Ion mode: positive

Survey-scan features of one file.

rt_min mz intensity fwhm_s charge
5.61 175.133 5.8e3 3 -
5.61 782.570 2.6e3 14 -
5.62 253.633 7.5e3 2 2
5.62 552.257 3.1e3 3 -
5.62 375.214 2.8e3 4 -
5.62 236.999 2.7e3 4 -
5.62 353.076 2.3e3 3 -
5.62 104.106 1.1e4 6 -
5.62 321.132 5.9e3 3 1
5.62 282.907 4.6e3 3 -
5.62 490.289 3.9e3 3 1
5.62 149.060 3.5e3 3 -
5.63 786.594 3.7e3 13 -
5.64 219.896 3.1e3 2 -
5.66 518.323 1.1e4 3 1
5.66 278.638 3.0e3 3 -
5.68 219.896 3.1e3 20 -
5.68 389.251 2.5e3 3 -
5.68 350.252 5.4e3 6 1
5.68 542.321 5.2e3 3 1
5.68 384.294 3.2e3 4 -
5.69 494.326 8.0e3 4 -
5.69 446.311 2.2e3 3 -
5.69 149.081 2.4e3 3 -
5.70 228.270 5.8e3 4 -
5.71 256.954 3.7e3 12 -
5.72 229.142 2.8e3 14 -
5.72 272.936 8.5e3 4 -
5.73 134.117 8.0e3 126 -
5.73 300.288 8.2e3 3 1
5.73 322.270 3.6e3 3 1
5.74 149.060 5.6e3 3 -
5.74 217.107 2.7e3 4 -
5.74 167.549 3.1e3 159 -
5.75 112.006 2.1e3 121 -
5.75 478.296 3.6e3 4 -
5.75 125.087 2.6e3 5 -
5.76 61.008 5.4e3 177 -
5.76 339.069 2.3e3 4 -
5.76 202.012 2.2e3 27 -
